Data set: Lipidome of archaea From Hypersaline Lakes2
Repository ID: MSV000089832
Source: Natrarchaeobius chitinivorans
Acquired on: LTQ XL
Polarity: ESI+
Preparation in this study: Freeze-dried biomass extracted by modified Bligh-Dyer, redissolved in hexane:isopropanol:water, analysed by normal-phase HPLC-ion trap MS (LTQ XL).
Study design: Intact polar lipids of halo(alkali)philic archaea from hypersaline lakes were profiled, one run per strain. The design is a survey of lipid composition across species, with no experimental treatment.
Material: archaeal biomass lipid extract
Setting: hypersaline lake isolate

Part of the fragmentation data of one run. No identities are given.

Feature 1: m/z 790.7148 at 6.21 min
	774.4938 [33]
	773.4713 [100]
	715.4406 [2]
	581.2888 [4]
	541.3502 [2]
	523.2270 [7]
	483.4588 [4]
	465.1918 [9]
	425.2923 [4]
	408.3679 [2]
	407.2338 [13]
	367.3815 [3]
	350.1160 [2]
	349.1019 [10]
	291.2162 [13]
	233.1236 [15]
	175.1508 [8]

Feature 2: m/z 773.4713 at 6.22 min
	755.4686 [10]
	715.5300 [41]
	657.4329 [9]
	639.3755 [14]
	599.3782 [17]
	581.1625 [32]
	541.4198 [23]
	524.2242 [8]
	523.2370 [60]
	483.3874 [26]
	465.2195 [66]
	425.4269 [44]
	408.1844 [16]
	407.1113 [76]
	367.2794 [17]
	350.2744 [10]
	349.2656 [79]
	291.1907 [80]
	234.1983 [9]
	233.1805 [100]
	175.1086 [57]
	173.1628 [9]

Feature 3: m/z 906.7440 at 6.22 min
	890.5505 [39]
	889.4575 [100]
	831.5220 [5]
	715.4410 [2]
	697.3245 [3]
	657.4907 [3]
	639.3782 [5]
	599.4116 [4]
	581.2236 [11]
	541.4870 [4]
	524.2379 [2]
	523.2182 [11]
	483.4890 [4]
	466.4209 [3]
	465.1751 [11]
	425.4523 [2]
	407.1852 [12]
	367.3057 [2]
	349.1692 [14]
	291.1701 [16]
	233.1587 [18]

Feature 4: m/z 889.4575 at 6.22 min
	832.5256 [15]
	831.4124 [62]
	813.3517 [12]
	715.4551 [22]
	697.2419 [26]
	657.4682 [28]
	639.2375 [49]
	599.5787 [26]
	582.1854 [15]
	581.2119 [70]
	541.2997 [22]
	523.2303 [55]
	483.3583 [22]
	466.2035 [19]
	465.1826 [88]
	425.3942 [31]
	408.2325 [11]
	407.3164 [82]
	349.0969 [98]
	291.3145 [100]
	233.2075 [79]
	230.9746 [11]

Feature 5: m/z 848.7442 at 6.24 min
	832.5391 [41]
	831.4814 [100]
	773.6769 [3]
	697.4879 [3]
	639.3727 [3]
	599.3804 [3]
	581.2844 [8]
	541.4413 [4]
	523.3048 [10]
	483.4231 [4]
	466.2770 [3]
	465.2280 [11]
	425.3989 [4]
	407.2020 [12]
	367.3927 [3]
	349.1913 [14]
	292.3102 [2]
	291.2968 [16]
	234.1993 [3]
	233.1086 [16]
	175.1867 [7]

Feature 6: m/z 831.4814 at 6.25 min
	773.5867 [37]
	715.0722 [13]
	697.1661 [11]
	657.5275 [18]
	639.5743 [14]
	638.9385 [11]
	599.5982 [10]
	582.1627 [13]
	581.2258 [33]
	541.3047 [27]
	524.3275 [12]
	523.2109 [60]
	483.4869 [20]
	465.2912 [86]
	425.4081 [32]
	407.3091 [68]
	367.4062 [18]
	349.2467 [93]
	292.3243 [10]
	291.2772 [100]
	273.0703 [12]
	233.2339 [94]

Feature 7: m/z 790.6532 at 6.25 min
	774.4880 [36]
	773.5208 [100]
	639.2202 [2]
	599.5142 [3]
	581.2437 [4]
	541.4487 [3]
	523.2564 [8]
	483.3893 [5]
	465.2266 [8]
	425.2576 [4]
	407.3402 [11]
	367.3351 [3]
	350.2236 [2]
	349.2003 [13]
	291.1781 [12]
	233.1570 [15]
	175.1810 [9]

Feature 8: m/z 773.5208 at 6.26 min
	755.4403 [7]
	715.4947 [24]
	639.4177 [19]
	599.5013 [25]
	581.2582 [29]
	541.4417 [24]
	523.3589 [46]
	483.3633 [36]
	466.3619 [10]
	465.2664 [59]
	425.5208 [42]
	408.2238 [13]
	407.1326 [81]
	367.3347 [19]
	350.2258 [11]
	349.1841 [80]
	292.1685 [13]
	291.1729 [72]
	233.2366 [100]
	231.0888 [14]
	175.1680 [53]
	173.1837 [6]

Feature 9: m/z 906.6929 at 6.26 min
	890.5765 [36]
	889.4630 [100]
	831.5152 [4]
	697.4191 [3]
	657.6369 [3]
	639.2451 [6]
	599.4063 [3]
	581.2657 [9]
	541.4781 [4]
	524.3514 [2]
	523.3192 [8]
	483.3428 [3]
	466.3450 [3]
	465.2838 [11]
	425.5175 [3]
	408.4495 [2]
	407.1503 [12]
	367.3337 [2]
	349.2431 [15]
	292.2558 [2]
	291.1124 [18]
	233.1044 [18]

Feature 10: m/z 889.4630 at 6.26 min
	831.5210 [45]
	773.5804 [12]
	715.4818 [16]
	697.3323 [22]
	657.5272 [19]
	639.3663 [46]
	599.4218 [32]
	581.3364 [32]
	541.7029 [15]
	524.3459 [12]
	523.1964 [66]
	483.3697 [18]
	466.5050 [12]
	465.2208 [62]
	425.4798 [35]
	407.2271 [73]
	367.2780 [12]
	349.1823 [69]
	309.3741 [11]
	291.2783 [85]
	289.0717 [15]
	233.1281 [100]

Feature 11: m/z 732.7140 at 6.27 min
	716.4836 [31]
	715.5161 [100]
	657.3732 [3]
	581.2141 [2]
	523.3348 [3]
	483.3124 [3]
	465.2122 [8]
	425.4577 [4]
	408.2596 [2]
	407.1638 [9]
	367.3951 [4]
	349.1976 [9]
	291.1685 [11]
	233.1757 [11]
	175.0574 [8]

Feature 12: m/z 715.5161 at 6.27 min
	658.5538 [7]
	657.4926 [25]
	599.4686 [8]
	581.3506 [15]
	541.4179 [18]
	523.4272 [16]
	483.2964 [15]
	466.2483 [8]
	465.4043 [57]
	425.3596 [27]
	408.2341 [7]
	407.1876 [84]
	367.3459 [23]
	350.1738 [9]
	349.1678 [96]
	292.2211 [8]
	291.0834 [66]
	233.1964 [100]
	231.0706 [12]
	176.1409 [7]
	175.1822 [64]
	159.1631 [11]

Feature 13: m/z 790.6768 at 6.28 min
	774.5482 [41]
	773.4088 [100]
	715.6646 [2]
	599.5368 [2]
	581.3122 [3]
	541.3792 [2]
	523.2269 [6]
	483.4462 [4]
	466.2850 [3]
	465.1549 [10]
	425.4270 [4]
	408.3278 [3]
	407.0981 [12]
	367.2454 [3]
	349.2090 [13]
	291.1619 [12]
	233.2122 [16]
	175.1397 [9]

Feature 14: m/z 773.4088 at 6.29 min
	715.3869 [27]
	657.4442 [16]
	639.2576 [13]
	599.4981 [16]
	581.2260 [29]
	541.4357 [21]
	523.2842 [50]
	483.4297 [27]
	465.1398 [49]
	425.3306 [31]
	408.3746 [8]
	407.3185 [81]
	367.3583 [18]
	349.2730 [64]
	309.3132 [8]
	292.2516 [8]
	291.3185 [85]
	234.2507 [13]
	233.1277 [100]
	231.0397 [14]
	175.0533 [59]
	173.2062 [9]

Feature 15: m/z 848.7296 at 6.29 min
	832.5546 [34]
	831.5089 [100]
	773.5887 [4]
	657.6063 [2]
	639.3891 [3]
	599.4604 [3]
	581.4034 [7]
	541.3885 [3]
	524.3062 [2]
	523.1619 [8]
	483.4229 [4]
	466.3019 [2]
	465.2083 [13]
	425.3297 [3]
	408.2916 [2]
	407.2026 [14]
	350.2453 [3]
	349.1807 [11]
	291.1760 [16]
	233.0861 [18]
	175.1177 [6]

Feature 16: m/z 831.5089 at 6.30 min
	813.4175 [16]
	773.4781 [25]
	697.2083 [10]
	657.4536 [14]
	639.5478 [25]
	638.8641 [8]
	599.4893 [20]
	581.1526 [35]
	541.5486 [34]
	523.2624 [49]
	483.2609 [26]
	466.2582 [10]
	465.2266 [100]
	425.3441 [10]
	407.1109 [90]
	367.2925 [13]
	349.2222 [93]
	309.1710 [8]
	292.2107 [8]
	291.1524 [95]
	233.2116 [100]
	175.1179 [51]

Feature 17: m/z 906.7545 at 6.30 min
	890.5991 [38]
	889.4896 [100]
	831.5688 [6]
	755.3232 [2]
	697.2534 [3]
	657.5402 [3]
	640.2509 [3]
	639.2886 [6]
	599.4401 [4]
	581.2864 [9]
	541.4698 [4]
	524.3647 [3]
	523.2602 [10]
	483.3540 [2]
	465.1788 [11]
	425.4724 [3]
	407.1904 [13]
	367.3511 [3]
	349.1917 [15]
	291.1149 [15]
	233.2047 [19]
	231.1999 [2]

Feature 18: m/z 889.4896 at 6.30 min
	871.5947 [17]
	831.5764 [52]
	813.5571 [13]
	715.6086 [15]
	697.3245 [15]
	657.4475 [20]
	639.3704 [35]
	599.5664 [21]
	581.3204 [41]
	541.5190 [24]
	523.2546 [72]
	483.4382 [18]
	466.3304 [17]
	465.2257 [67]
	425.4340 [15]
	408.3856 [14]
	407.1439 [97]
	367.2686 [13]
	349.3073 [100]
	291.1892 [71]
	233.2963 [93]
	231.2011 [16]

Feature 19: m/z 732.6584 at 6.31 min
	716.4244 [36]
	715.5066 [100]
	657.5253 [3]
	581.3558 [2]
	541.4836 [3]
	523.2460 [5]
	483.3857 [2]
	466.3072 [2]
	465.2636 [8]
	425.4276 [4]
	407.1925 [11]
	367.2902 [4]
	349.1899 [10]
	291.1443 [11]
	233.1056 [12]
	175.1865 [8]

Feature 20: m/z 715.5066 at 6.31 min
	657.5319 [29]
	639.2725 [9]
	599.4938 [11]
	581.2413 [18]
	541.4031 [22]
	523.2845 [37]
	483.4242 [24]
	465.2247 [72]
	425.2820 [37]
	408.2903 [13]
	407.2428 [77]
	367.4094 [41]
	350.2641 [9]
	349.1730 [75]
	309.1887 [12]
	292.1803 [9]
	291.3402 [72]
	234.1948 [11]
	233.1133 [100]
	231.1723 [14]
	175.1988 [71]
	173.1302 [10]

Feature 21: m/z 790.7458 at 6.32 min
	774.5151 [32]
	773.5261 [100]
	715.4439 [3]
	581.2709 [4]
	541.3889 [2]
	523.2444 [8]
	483.4151 [4]
	465.2870 [10]
	425.4205 [4]
	408.3839 [2]
	407.2378 [13]
	367.4266 [3]
	350.3137 [2]
	349.1089 [13]
	291.1934 [15]
	233.1320 [13]
	175.1347 [9]

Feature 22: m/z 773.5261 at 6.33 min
	755.4777 [10]
	716.7556 [9]
	715.5698 [41]
	657.5662 [17]
	599.4081 [34]
	581.3670 [15]
	541.4261 [15]
	524.2291 [9]
	523.1503 [49]
	483.3977 [51]
	465.2334 [69]
	425.5020 [44]
	408.3843 [16]
	407.2300 [75]
	367.4103 [21]
	350.1479 [14]
	349.2535 [73]
	309.2018 [13]
	291.2153 [89]
	233.1797 [100]
	231.1492 [14]
	175.2071 [60]

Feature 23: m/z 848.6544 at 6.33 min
	832.5063 [39]
	831.5631 [100]
	773.5644 [3]
	657.5460 [2]
	639.3010 [3]
	599.4250 [2]
	581.2880 [6]
	541.4455 [4]
	523.2320 [9]
	483.3077 [5]
	466.3890 [3]
	465.2532 [11]
	425.4387 [3]
	408.2159 [2]
	407.2318 [14]
	367.3923 [3]
	349.1683 [13]
	291.1779 [14]
	233.1759 [17]
	175.1641 [7]

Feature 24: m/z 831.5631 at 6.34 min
	774.6757 [16]
	773.5608 [39]
	657.6345 [19]
	639.1600 [25]
	599.4628 [29]
	582.2590 [11]
	581.4883 [49]
	580.8566 [13]
	541.4025 [20]
	524.1520 [19]
	523.1204 [75]
	483.4625 [32]
	465.3750 [75]
	408.2068 [17]
	407.2424 [75]
	367.4185 [15]
	350.1133 [12]
	349.0908 [69]
	291.2670 [95]
	233.1666 [100]
	231.1087 [19]
	175.2118 [55]

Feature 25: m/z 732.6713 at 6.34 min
	716.4813 [36]
	715.4050 [100]
	657.4776 [3]
	523.2451 [4]
	483.4692 [3]
	466.3240 [2]
	465.2314 [8]
	425.3331 [4]
	407.2443 [8]
	367.3746 [3]
	349.1155 [10]
	291.1959 [11]
	233.1196 [13]

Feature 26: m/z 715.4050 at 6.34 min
	658.4793 [9]
	657.4627 [18]
	599.5120 [8]
	581.3414 [12]
	541.4969 [20]
	523.3151 [26]
	483.4084 [24]
	465.2627 [51]
	425.4572 [39]
	408.2269 [11]
	407.1666 [74]
	367.3978 [34]
	350.3424 [9]
	349.2198 [87]
	292.1511 [9]
	291.1360 [82]
	234.0598 [7]
	233.1604 [100]
	231.2319 [12]
	175.1085 [73]
	173.1362 [10]
	159.2063 [7]

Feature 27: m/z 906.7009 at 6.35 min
	890.5340 [41]
	889.5122 [100]
	832.5450 [2]
	831.5959 [6]
	697.3141 [4]
	657.5569 [2]
	639.4317 [7]
	599.4446 [3]
	581.3171 [8]
	541.4037 [5]
	523.1575 [10]
	483.4933 [4]
	466.3098 [3]
	465.2339 [12]
	425.4395 [3]
	408.2285 [2]
	407.2286 [14]
	367.2971 [2]
	350.1851 [3]
	349.1361 [13]
	291.2105 [16]
	233.2056 [16]

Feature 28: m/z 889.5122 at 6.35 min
	831.4299 [63]
	813.5511 [15]
	773.7159 [16]
	755.4188 [13]
	697.3369 [13]
	657.6513 [25]
	639.2044 [46]
	599.4672 [29]
	581.2231 [53]
	541.5467 [16]
	523.4030 [37]
	483.5912 [27]
	466.3687 [16]
	465.2629 [75]
	425.3483 [38]
	408.2220 [17]
	407.2072 [78]
	349.1793 [100]
	292.2706 [14]
	291.2073 [97]
	233.1449 [98]
	231.2083 [14]

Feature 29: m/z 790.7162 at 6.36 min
	774.5042 [37]
	773.4452 [100]
	715.4692 [3]
	639.3762 [2]
	599.5264 [2]
	581.2258 [4]
	541.3536 [3]
	524.2287 [2]
	523.2230 [7]
	483.3079 [4]
	465.1470 [10]
	425.4525 [4]
	407.2831 [12]
	367.3282 [4]
	350.1767 [2]
	349.1340 [11]
	291.1561 [15]
	233.2338 [14]
	175.1350 [10]

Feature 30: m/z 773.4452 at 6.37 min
	715.5464 [46]
	697.3097 [12]
	657.6310 [17]
	639.2128 [14]
	599.4258 [25]
	581.2895 [30]
	541.5132 [30]
	523.1810 [66]
	484.5284 [11]
	483.4061 [44]
	466.4286 [10]
	465.2523 [82]
	425.4522 [39]
	407.3126 [79]
	367.3502 [15]
	349.3302 [100]
	348.7048 [10]
	309.3525 [14]
	291.1914 [88]
	233.1664 [100]
	231.2449 [14]
	175.0856 [81]

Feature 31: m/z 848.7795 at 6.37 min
	832.4860 [48]
	831.4791 [100]
	830.8383 [7]
	773.5792 [4]
	639.2324 [5]
	599.4295 [3]
	581.3599 [7]
	541.4057 [5]
	524.3030 [2]
	523.2136 [10]
	483.3815 [5]
	466.2641 [2]
	465.2283 [13]
	425.3502 [3]
	408.3132 [3]
	407.2488 [16]
	367.4451 [3]
	349.1649 [16]
	291.1786 [17]
	234.1555 [2]
	233.1703 [19]
	175.2238 [10]

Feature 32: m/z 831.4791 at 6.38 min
	773.6461 [43]
	755.5505 [11]
	697.2995 [11]
	657.5048 [13]
	639.4562 [19]
	599.5303 [18]
	581.2193 [45]
	541.3526 [37]
	523.3937 [44]
	483.4576 [39]
	466.2974 [12]
	465.1708 [79]
	425.4732 [32]
	408.3812 [8]
	407.2311 [63]
	367.3820 [14]
	349.1919 [79]
	291.2126 [94]
	289.2081 [8]
	233.1945 [100]
	231.0830 [13]
	175.1815 [36]

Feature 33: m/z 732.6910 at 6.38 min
	716.4855 [36]
	715.4883 [100]
	657.5242 [3]
	541.3781 [2]
	523.2953 [4]
	483.4539 [3]
	466.2439 [2]
	465.1703 [8]
	425.4323 [5]
	407.1984 [10]
	367.2762 [3]
	349.1119 [10]
	291.2224 [10]
	233.1569 [12]
	175.0856 [8]

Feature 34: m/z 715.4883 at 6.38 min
	657.5812 [29]
	599.3317 [11]
	581.4717 [11]
	542.3169 [7]
	541.3816 [12]
	523.2379 [17]
	483.4693 [26]
	466.2342 [11]
	465.2241 [42]
	425.3429 [30]
	408.2031 [12]
	407.2007 [62]
	367.4523 [19]
	350.1980 [11]
	349.0179 [65]
	309.2659 [11]
	291.2487 [85]
	233.1877 [100]
	231.0391 [8]
	175.1647 [83]
	173.1929 [6]
	159.1919 [9]

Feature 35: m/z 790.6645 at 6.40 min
	774.5966 [32]
	773.5361 [100]
	715.4527 [3]
	599.4777 [2]
	581.3162 [4]
	541.4414 [2]
	524.3784 [2]
	523.1793 [7]
	483.4666 [4]
	465.1956 [10]
	425.3604 [4]
	407.3089 [11]
	350.2330 [2]
	349.0991 [12]
	291.1773 [12]
	233.0922 [15]
	175.1351 [8]

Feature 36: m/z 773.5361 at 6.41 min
	755.4648 [13]
	716.4384 [12]
	715.4549 [31]
	657.6081 [12]
	599.5995 [16]
	581.3064 [15]
	541.3608 [19]
	523.1519 [48]
	483.4385 [26]
	466.3254 [14]
	465.3397 [54]
	426.3595 [9]
	425.3360 [25]
	407.2374 [58]
	350.1270 [12]
	349.1148 [57]
	292.2081 [10]
	291.2204 [62]
	233.1204 [100]
	231.2478 [10]
	175.1651 [60]
	173.2026 [11]

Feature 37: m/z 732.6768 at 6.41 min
	716.6183 [36]
	715.5009 [100]
	657.4671 [3]
	541.3769 [3]
	523.3309 [4]
	483.4760 [3]
	466.3748 [2]
	465.1893 [9]
	425.4039 [4]
	408.2032 [2]
	407.2294 [10]
	367.2886 [3]
	350.2281 [2]
	349.1604 [11]
	291.1821 [10]
	233.2664 [11]
	175.1799 [8]

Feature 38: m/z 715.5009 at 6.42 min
	697.3704 [10]
	658.6093 [14]
	657.4877 [35]
	599.3254 [14]
	581.4669 [10]
	541.4896 [19]
	523.2214 [32]
	483.4143 [40]
	466.3363 [7]
	465.2261 [72]
	425.4492 [38]
	408.2626 [13]
	407.1313 [88]
	367.3860 [34]
	350.2011 [10]
	349.2714 [85]
	309.3291 [16]
	291.2201 [91]
	233.1766 [100]
	175.1725 [94]
	173.1200 [9]
	159.2035 [7]

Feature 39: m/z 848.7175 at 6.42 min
	832.6009 [35]
	831.5313 [100]
	773.4079 [4]
	639.4830 [3]
	599.5264 [2]
	581.2160 [7]
	541.4650 [4]
	523.2621 [10]
	483.3580 [4]
	466.3339 [3]
	465.2286 [13]
	425.4585 [4]
	407.2328 [12]
	349.2052 [17]
	292.2123 [2]
	291.1962 [13]
	234.2821 [2]
	233.2264 [15]
	175.1529 [7]

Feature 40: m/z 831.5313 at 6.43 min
	813.4659 [8]
	774.4439 [8]
	773.3555 [34]
	697.1586 [7]
	639.5480 [28]
	599.3825 [14]
	581.2147 [28]
	541.4327 [23]
	524.2620 [7]
	523.1325 [37]
	483.3999 [22]
	466.0748 [7]
	465.3267 [67]
	425.4996 [16]
	408.3915 [13]
	407.2600 [73]
	367.3447 [8]
	349.2486 [71]
	291.2377 [76]
	271.1156 [9]
	233.1717 [100]
	175.1798 [43]

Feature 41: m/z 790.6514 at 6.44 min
	774.5575 [33]
	773.4890 [100]
	715.4692 [3]
	599.3780 [2]
	581.3071 [4]
	541.4418 [3]
	523.2889 [6]
	483.4872 [3]
	466.2410 [2]
	465.2441 [10]
	425.4418 [4]
	407.2457 [10]
	367.4109 [3]
	349.1683 [13]
	291.1268 [14]
	233.1446 [13]
	175.1560 [9]

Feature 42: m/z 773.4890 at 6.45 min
	716.4632 [10]
	715.5005 [59]
	657.4997 [12]
	639.4481 [16]
	599.5034 [24]
	581.2928 [32]
	541.4133 [28]
	524.4474 [12]
	523.2419 [46]
	483.4061 [42]
	466.3351 [16]
	465.2957 [63]
	425.4142 [37]
	408.2513 [10]
	407.1371 [89]
	367.3371 [27]
	350.2983 [12]
	349.1862 [80]
	292.1573 [11]
	291.2331 [97]
	233.1519 [100]
	175.0634 [83]

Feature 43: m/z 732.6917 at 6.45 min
	716.4792 [37]
	715.4528 [100]
	657.5353 [3]
	541.4039 [2]
	523.2419 [4]
	483.4798 [3]
	465.1698 [8]
	425.2945 [4]
	407.2003 [10]
	367.3620 [3]
	350.2468 [2]
	349.1275 [10]
	291.1833 [10]
	233.1900 [11]
	175.1374 [9]

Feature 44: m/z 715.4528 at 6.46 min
	657.4598 [26]
	639.7479 [6]
	599.5069 [12]
	581.2966 [12]
	541.3883 [19]
	523.2487 [25]
	483.4230 [21]
	466.2560 [6]
	465.1648 [47]
	426.5010 [6]
	425.4725 [35]
	408.0769 [7]
	407.1296 [54]
	367.3138 [26]
	350.2746 [8]
	349.1557 [60]
	309.3091 [13]
	292.2199 [6]
	291.2204 [83]
	233.2481 [100]
	231.1208 [5]
	175.0641 [65]

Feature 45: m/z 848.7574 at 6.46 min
	832.5665 [38]
	831.4131 [100]
	773.5602 [5]
	715.5410 [2]
	657.5098 [3]
	639.3311 [3]
	599.5303 [3]
	581.3265 [5]
	541.3656 [3]
	524.4382 [2]
	523.1846 [9]
	483.4620 [4]
	466.2396 [3]
	465.1943 [13]
	425.3529 [3]
	407.1781 [17]
	367.4504 [3]
	349.0875 [15]
	291.2018 [15]
	289.2291 [2]
	233.0927 [17]
	175.1486 [8]

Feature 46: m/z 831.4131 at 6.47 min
	813.3168 [10]
	774.3973 [10]
	773.4219 [66]
	715.3843 [27]
	657.4768 [13]
	639.3053 [22]
	599.4263 [17]
	581.2539 [35]
	541.5452 [39]
	523.1760 [77]
	483.4011 [36]
	465.2144 [57]
	425.3122 [33]
	407.2106 [100]
	367.4362 [17]
	349.3179 [81]
	292.3124 [10]
	291.0724 [74]
	234.2766 [11]
	233.2142 [98]
	231.2121 [10]
	175.1605 [62]

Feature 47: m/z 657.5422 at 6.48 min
	639.4272 [6]
	600.4050 [8]
	599.3711 [24]
	541.3478 [13]
	523.2852 [9]
	483.4484 [20]
	466.2260 [8]
	465.2056 [35]
	425.4652 [26]
	408.3313 [11]
	407.1680 [59]
	367.4471 [38]
	350.1635 [6]
	349.1331 [65]
	309.2869 [18]
	292.2202 [9]
	291.2488 [61]
	234.1297 [7]
	233.1349 [100]
	231.2474 [8]
	175.2160 [71]
	159.1542 [8]

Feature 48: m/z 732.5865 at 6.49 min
	716.5363 [34]
	715.4631 [100]
	657.4370 [3]
	523.3651 [4]
	483.4234 [3]
	465.1819 [8]
	425.5101 [4]
	408.2893 [2]
	407.1774 [10]
	367.3195 [3]
	349.2442 [9]
	291.1157 [10]
	233.1392 [13]
	175.1289 [10]

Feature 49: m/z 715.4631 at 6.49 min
	697.5002 [8]
	658.6255 [8]
	657.5149 [28]
	639.4395 [9]
	599.5259 [8]
	581.5717 [12]
	541.4433 [18]
	523.2723 [27]
	483.3826 [26]
	466.3659 [7]
	465.2091 [53]
	425.3799 [37]
	407.2807 [62]
	367.3609 [29]
	350.2039 [13]
	349.1236 [77]
	309.3067 [20]
	291.2158 [83]
	234.1761 [8]
	233.1238 [100]
	231.2078 [10]
	175.2090 [63]

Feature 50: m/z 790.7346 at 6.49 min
	774.6009 [37]
	773.5095 [100]
	715.4349 [4]
	599.3785 [3]
	581.2173 [4]
	541.4432 [2]
	523.2549 [6]
	483.3817 [4]
	466.3877 [2]
	465.2648 [9]
	425.4836 [4]
	408.2169 [2]
	407.2366 [10]
	406.4117 [5]
	367.3718 [3]
	349.1719 [14]
	291.1393 [14]
	175.1297 [9]

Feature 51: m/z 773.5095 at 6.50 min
	755.3410 [11]
	716.4904 [11]
	715.4604 [54]
	657.5922 [14]
	639.6512 [11]
	599.5848 [17]
	581.4873 [14]
	541.2773 [39]
	524.3329 [11]
	523.3052 [40]
	483.5020 [38]
	466.2191 [12]
	465.1083 [73]
	425.4359 [34]
	408.2991 [16]
	407.2833 [76]
	367.2505 [20]
	350.2225 [17]
	349.0943 [70]
	291.1566 [100]
	233.2260 [88]
	175.1140 [68]

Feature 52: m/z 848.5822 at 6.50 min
	832.5320 [39]
	831.4813 [100]
	773.4220 [5]
	639.3638 [4]
	599.5375 [3]
	581.2541 [6]
	541.4139 [4]
	523.2711 [10]
	483.4134 [4]
	465.1618 [10]
	425.4237 [3]
	408.3351 [2]
	407.1841 [15]
	367.3796 [3]
	350.2230 [2]
	349.1010 [15]
	292.1344 [2]
	291.1865 [16]
	233.2518 [18]
	175.1332 [9]

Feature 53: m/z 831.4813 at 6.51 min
	774.6430 [12]
	773.4559 [57]
	715.5245 [20]
	657.4530 [15]
	639.3447 [17]
	599.3522 [18]
	581.3682 [29]
	541.4636 [39]
	523.3650 [65]
	483.5477 [38]
	466.4016 [20]
	465.4189 [47]
	464.6853 [15]
	425.4545 [15]
	407.1324 [50]
	367.4026 [15]
	350.2124 [16]
	349.2198 [65]
	309.1563 [12]
	291.2373 [77]
	233.2275 [100]
	175.2083 [40]

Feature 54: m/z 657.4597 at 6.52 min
	600.4724 [8]
	599.4514 [39]
	581.1117 [5]
	541.3845 [10]
	523.4294 [13]
	483.4775 [17]
	466.3322 [6]
	465.2217 [27]
	425.4512 [35]
	408.3429 [6]
	407.2327 [53]
	367.3279 [44]
	350.3552 [6]
	349.1801 [64]
	309.3193 [16]
	292.0968 [8]
	291.1787 [78]
	233.1781 [100]
	231.1057 [6]
	176.1502 [7]
	175.1284 [69]
	159.1976 [7]

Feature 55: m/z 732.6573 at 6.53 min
	716.5031 [35]
	715.4598 [100]
	657.4814 [3]
	541.4449 [3]
	524.2773 [2]
	523.1998 [4]
	483.5049 [2]
	466.3969 [2]
	465.2141 [8]
	425.3257 [5]
	407.1439 [9]
	349.1421 [9]
	291.1780 [12]
	233.2515 [11]
	175.1698 [9]

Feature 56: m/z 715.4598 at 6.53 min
	658.5553 [9]
	657.3482 [34]
	599.5616 [14]
	581.1862 [13]
	541.4828 [20]
	523.1887 [26]
	483.3987 [32]
	466.2051 [6]
	465.2506 [73]
	425.3439 [39]
	408.2902 [10]
	407.1828 [74]
	367.3185 [36]
	350.3297 [12]
	349.1465 [76]
	309.2979 [16]
	291.0807 [80]
	234.2481 [8]
	233.2172 [100]
	176.0803 [13]
	175.0733 [82]
	173.0084 [10]

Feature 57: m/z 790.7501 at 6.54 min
	774.5206 [36]
	773.5215 [100]
	715.4276 [5]
	599.3160 [3]
	581.3484 [5]
	541.3626 [2]
	523.2450 [8]
	483.3900 [4]
	465.2366 [10]
	425.3761 [3]
	407.2642 [10]
	367.2767 [3]
	349.2484 [12]
	291.2018 [13]
	233.2235 [12]
	231.2146 [2]
	175.1183 [9]

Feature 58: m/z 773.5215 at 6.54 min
	755.3455 [13]
	716.5347 [12]
	715.5081 [52]
	657.5085 [10]
	639.3148 [12]
	600.4528 [8]
	599.5118 [13]
	581.2186 [21]
	541.4888 [23]
	523.2285 [38]
	483.4353 [20]
	465.0950 [58]
	425.3483 [22]
	407.1989 [66]
	367.4099 [22]
	350.2513 [11]
	349.1589 [56]
	309.2877 [11]
	291.2158 [68]
	233.1113 [100]
	231.0577 [11]
	175.0809 [63]

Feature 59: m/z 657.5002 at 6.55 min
	600.4180 [10]
	599.3909 [32]
	541.4672 [18]
	523.0974 [18]
	483.3841 [24]
	465.1972 [38]
	426.4297 [7]
	425.4704 [26]
	408.1856 [16]
	407.1299 [69]
	367.3149 [44]
	350.1009 [14]
	349.2220 [74]
	309.2597 [22]
	291.1504 [84]
	234.1983 [11]
	233.1745 [100]
	231.1658 [8]
	176.2289 [6]
	175.1234 [89]
	173.2250 [8]
	159.1263 [7]

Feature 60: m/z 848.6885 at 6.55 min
	832.5975 [34]
	831.4927 [100]
	774.5074 [3]
	773.4103 [7]
	639.4559 [3]
	599.3697 [3]
	581.2183 [6]
	541.4226 [4]
	524.2825 [3]
	523.2007 [9]
	466.2803 [4]
	465.2226 [11]
	425.4634 [4]
	407.2426 [13]
	349.2855 [12]
	291.1209 [14]
	233.0918 [16]
	231.1615 [2]
	175.0852 [7]

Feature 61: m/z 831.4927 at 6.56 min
	813.6424 [14]
	812.8615 [10]
	774.4883 [15]
	773.4999 [73]
	715.4670 [16]
	657.5324 [21]
	639.5276 [32]
	627.7435 [14]
	599.7065 [32]
	581.3323 [52]
	541.3497 [28]
	523.2986 [49]
	484.4320 [13]
	483.4449 [40]
	465.1857 [76]
	425.3629 [23]
	407.2025 [86]
	349.2204 [100]
	291.3320 [55]
	233.1783 [97]
	175.0652 [52]
	173.1602 [12]

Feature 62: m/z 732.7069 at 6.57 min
	716.4995 [38]
	715.4783 [100]
	657.5404 [4]
	541.3469 [3]
	523.3146 [4]
	483.4554 [3]
	465.1733 [9]
	425.3455 [4]
	407.2213 [10]
	368.4113 [3]
	367.3467 [4]
	350.2736 [2]
	349.1848 [10]
	291.2157 [11]
	233.0796 [12]
	175.1343 [10]

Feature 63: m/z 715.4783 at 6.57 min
	697.4117 [10]
	658.5627 [8]
	657.4501 [45]
	639.2928 [11]
	599.4113 [12]
	581.3790 [15]
	541.4489 [16]
	523.1935 [39]
	483.3925 [28]
	466.1489 [9]
	465.2112 [66]
	425.3933 [37]
	407.0841 [53]
	367.3904 [44]
	349.1745 [85]
	309.3698 [12]
	291.2374 [94]
	233.1370 [100]
	231.0769 [10]
	176.2254 [8]
	175.1659 [91]
	159.2080 [9]
